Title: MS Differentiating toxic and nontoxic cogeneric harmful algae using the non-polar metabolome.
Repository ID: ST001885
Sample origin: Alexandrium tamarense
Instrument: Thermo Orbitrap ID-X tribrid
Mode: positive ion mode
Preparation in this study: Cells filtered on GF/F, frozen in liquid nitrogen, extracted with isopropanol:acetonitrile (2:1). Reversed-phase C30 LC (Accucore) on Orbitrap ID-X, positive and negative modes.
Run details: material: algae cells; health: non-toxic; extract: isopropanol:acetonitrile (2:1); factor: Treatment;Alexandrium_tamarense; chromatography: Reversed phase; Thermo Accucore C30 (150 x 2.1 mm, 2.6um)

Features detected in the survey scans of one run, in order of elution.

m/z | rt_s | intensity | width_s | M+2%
566.463 | 150 | 5.4e5 | 3 | -
515.392 | 151 | 1.2e6 | 3 | -
784.476 | 151 | 1.2e6 | 3 | -
652.500 | 151 | 1.1e6 | 3 | -
473.431 | 151 | 9.9e5 | 7 | -
862.604 | 151 | 8.5e5 | 14 | -
861.566 | 151 | 8.4e5 | 4 | 24
749.439 | 151 | 7.7e5 | 3 | -
244.191 | 151 | 5.3e5 | 8 | -
948.568 | 151 | 4.9e5 | 4 | -
487.447 | 151 | 4.5e5 | 6 | -
832.636 | 151 | 4.5e5 | 3 | -
876.662 | 151 | 4.3e5 | 3 | -
964.651 | 152 | 3.5e6 | 3 | 20
940.651 | 152 | 1.6e6 | 4 | 25
756.541 | 152 | 1.1e6 | 3 | -
538.468 | 152 | 8.7e5 | 3 | -
752.510 | 152 | 7.9e5 | 3 | -
780.541 | 152 | 6.3e5 | 3 | -
854.614 | 152 | 1.7e6 | 4 | 17
762.552 | 152 | 7.6e5 | 4 | -
728.510 | 153 | 2.1e6 | 4 | 11
962.648 | 153 | 2.0e6 | 3 | -
471.366 | 153 | 2.0e6 | 3 | -
917.591 | 153 | 1.3e6 | 3 | 18
934.617 | 153 | 1.2e6 | 3 | 36
950.635 | 153 | 8.0e5 | 6 | -
788.610 | 153 | 7.6e5 | 3 | -
449.384 | 153 | 6.5e5 | 3 | -
716.510 | 153 | 5.1e5 | 4 | -
1110.621 | 153 | 4.8e5 | 4 | -
666.515 | 153 | 4.0e5 | 3 | -
494.442 | 153 | 1.3e6 | 3 | -
608.473 | 153 | 7.8e5 | 3 | -
744.584 | 153 | 7.4e5 | 3 | -
536.489 | 153 | 4.5e5 | 3 | -
841.579 | 153 | 4.2e5 | 5 | -
714.446 | 154 | 2.9e6 | 3 | 7
312.326 | 154 | 2.2e6 | 4 | -
882.609 | 154 | 8.6e5 | 4 | -
522.437 | 154 | 8.4e5 | 4 | -
386.327 | 154 | 5.2e5 | 3 | -
891.558 | 154 | 3.9e5 | 4 | -
830.578 | 154 | 3.4e6 | 5 | -
405.358 | 154 | 2.3e6 | 3 | -
450.415 | 154 | 1.5e6 | 3 | -
628.473 | 154 | 7.6e5 | 4 | -
492.462 | 154 | 6.4e5 | 2 | -
522.204 | 154 | 5.9e5 | 3 | -
934.553 | 154 | 5.0e5 | 4 | -
445.120 | 154 | 3.9e5 | 3 | -
427.339 | 155 | 2.2e6 | 4 | -
802.477 | 155 | 1.6e6 | 4 | 14
700.557 | 155 | 8.3e5 | 4 | -
1050.688 | 155 | 6.8e5 | 3 | 32
922.552 | 155 | 6.3e5 | 4 | 72
863.615 | 155 | 6.0e5 | 3 | 21
1004.719 | 155 | 5.7e5 | 3 | 34
652.479 | 155 | 4.9e5 | 4 | -
790.547 | 155 | 4.5e5 | 4 | -
796.526 | 155 | 4.0e5 | 3 | -
974.584 | 155 | 2.1e6 | 4 | -
834.600 | 155 | 1.2e6 | 4 | 20
700.455 | 155 | 9.4e5 | 3 | 30
834.610 | 155 | 8.3e5 | 6 | 28
396.326 | 155 | 8.2e5 | 3 | -
898.641 | 155 | 7.8e5 | 3 | -
974.620 | 155 | 7.4e5 | 10 | -
1880.026 | 155 | 6.4e5 | 3 | 63
972.549 | 155 | 6.3e5 | 5 | -
985.680 | 155 | 4.8e5 | 3 | -
902.578 | 155 | 4.2e5 | 3 | -
585.421 | 155 | 4.1e5 | 4 | -
852.599 | 156 | 3.1e6 | 4 | -
1875.071 | 156 | 2.5e6 | 3 | 64
776.568 | 156 | 1.3e6 | 7 | 15
656.531 | 156 | 1.1e6 | 3 | -
792.563 | 156 | 6.3e5 | 3 | -
754.526 | 156 | 5.0e5 | 3 | -
774.552 | 156 | 4.4e5 | 5 | -
311.237 | 156 | 4.3e5 | 4 | -
1016.631 | 156 | 4.2e5 | 3 | -
766.526 | 157 | 3.4e6 | 4 | -
361.331 | 157 | 3.0e6 | 3 | -
578.406 | 157 | 1.7e6 | 3 | -
828.547 | 157 | 1.6e6 | 3 | 17
546.437 | 157 | 1.1e6 | 4 | -
828.584 | 157 | 8.5e5 | 5 | -
896.556 | 157 | 6.5e5 | 6 | -
664.479 | 157 | 5.8e5 | 3 | -
678.494 | 157 | 5.6e5 | 4 | -
850.529 | 157 | 5.3e5 | 2 | -
802.547 | 157 | 4.6e5 | 5 | -
850.565 | 157 | 4.4e5 | 4 | -
564.447 | 157 | 4.3e5 | 3 | -
605.420 | 157 | 4.2e5 | 4 | -
779.491 | 157 | 4.0e5 | 3 | -
826.604 | 157 | 2.4e6 | 4 | 12
806.557 | 157 | 1.9e6 | 3 | -
406.389 | 157 | 1.6e6 | 3 | -
383.313 | 157 | 1.1e6 | 3 | -
912.620 | 157 | 5.9e5 | 6 | -
450.379 | 157 | 5.7e5 | 4 | -
769.507 | 157 | 4.9e5 | 3 | -
749.797 | 157 | 4.6e5 | 2 | -
492.405 | 157 | 4.6e5 | 3 | -
988.688 | 157 | 4.1e5 | 4 | -
436.342 | 158 | 1.8e6 | 3 | -
478.410 | 158 | 1.6e6 | 2 | -
385.390 | 158 | 1.3e6 | 3 | -
455.334 | 158 | 1.3e6 | 3 | -
612.505 | 158 | 1.3e6 | 3 | -
478.389 | 158 | 8.6e5 | 3 | -
643.436 | 158 | 7.8e5 | 4 | -
826.532 | 158 | 6.8e5 | 2 | -
414.442 | 158 | 6.7e5 | 2 | -
415.342 | 158 | 6.6e5 | 3 | -
681.997 | 158 | 5.0e5 | 2 | -
780.599 | 158 | 4.2e5 | 3 | -
871.591 | 158 | 4.2e5 | 5 | -
704.510 | 158 | 2.7e6 | 3 | 10
877.543 | 158 | 2.4e6 | 3 | -
363.335 | 158 | 2.3e6 | 3 | -
703.680 | 158 | 1.5e6 | 2 | -
806.534 | 158 | 1.3e6 | 2 | -
744.541 | 158 | 1.3e6 | 3 | -
413.266 | 158 | 1.1e6 | 3 | -
342.350 | 158 | 8.5e5 | 3 | -
789.636 | 158 | 8.2e5 | 3 | -
753.612 | 158 | 8.1e5 | 2 | -
745.559 | 158 | 4.8e5 | 3 | -
1006.610 | 158 | 4.4e5 | 6 | -
1878.089 | 159 | 8.9e5 | 3 | -
284.295 | 159 | 7.6e5 | 3 | -
733.465 | 159 | 7.4e5 | 4 | -
343.263 | 159 | 5.8e5 | 3 | -
746.484 | 159 | 4.3e5 | 3 | -
903.581 | 159 | 4.0e5 | 5 | -
822.529 | 159 | 1.2e6 | 10 | 34
922.560 | 159 | 1.0e6 | 8 | -
568.478 | 159 | 9.7e5 | 3 | -
702.214 | 159 | 8.7e5 | 2 | -
790.547 | 159 | 8.2e5 | 3 | -
886.583 | 159 | 7.4e5 | 3 | -
880.594 | 159 | 7.2e5 | 3 | -
1886.064 | 159 | 6.3e5 | 6 | -
1271.887 | 159 | 5.3e5 | 3 | -
882.549 | 159 | 4.9e5 | 5 | -
828.563 | 159 | 4.5e5 | 4 | -
842.563 | 159 | 4.2e5 | 5 | -
792.563 | 159 | 4.0e5 | 4 | -
728.510 | 160 | 4.1e6 | 3 | -
868.570 | 160 | 2.0e6 | 6 | 31
1032.662 | 160 | 1.3e6 | 4 | 23
853.578 | 160 | 6.3e5 | 4 | -
755.521 | 160 | 4.9e5 | 5 | -
766.546 | 160 | 4.4e5 | 4 | -
607.436 | 160 | 2.3e6 | 4 | 7
173.448 | 160 | 7.3e5 | 7 | -
931.542 | 160 | 5.6e5 | 6 | -
1803.071 | 160 | 5.3e5 | 3 | -
1879.604 | 161 | 1.6e6 | 4 | -
1018.646 | 161 | 1.1e6 | 5 | -
1884.058 | 161 | 9.1e5 | 4 | -
333.242 | 161 | 8.3e5 | 6 | -
524.452 | 161 | 7.9e5 | 4 | -
875.584 | 161 | 6.4e5 | 3 | -
769.489 | 161 | 6.2e5 | 4 | -
848.616 | 161 | 5.7e5 | 11 | -
940.317 | 161 | 4.5e5 | 4 | -
368.425 | 161 | 3.6e6 | 4 | -
976.651 | 161 | 1.1e6 | 4 | -
1709.011 | 161 | 8.5e5 | 4 | 53
840.620 | 162 | 1.0e6 | 3 | -
922.605 | 162 | 8.0e5 | 2 | -
974.564 | 162 | 7.3e5 | 7 | 33
820.573 | 162 | 7.1e5 | 4 | -
593.442 | 162 | 6.3e5 | 4 | -
582.407 | 162 | 6.1e5 | 4 | -
780.541 | 162 | 6.1e5 | 4 | -
655.490 | 162 | 5.7e5 | 4 | -
808.572 | 162 | 5.6e5 | 3 | -
529.407 | 162 | 5.0e5 | 3 | -
1804.075 | 162 | 4.4e5 | 4 | -
611.452 | 162 | 4.3e5 | 3 | -
900.599 | 162 | 4.1e5 | 5 | -
628.478 | 163 | 3.7e6 | 4 | 12
828.599 | 163 | 3.6e6 | 4 | -
656.510 | 163 | 1.1e6 | 4 | -
1885.061 | 163 | 1.0e6 | 4 | -
1004.682 | 163 | 1.0e6 | 3 | -
770.557 | 163 | 7.6e5 | 3 | -
724.557 | 163 | 6.0e5 | 3 | -
485.381 | 163 | 4.3e5 | 3 | -
846.609 | 163 | 3.9e6 | 9 | -
416.374 | 163 | 2.1e6 | 3 | -
436.342 | 163 | 2.0e6 | 3 | -
565.404 | 163 | 9.4e5 | 4 | -
944.602 | 163 | 8.0e5 | 4 | 17
800.567 | 163 | 6.9e5 | 3 | -
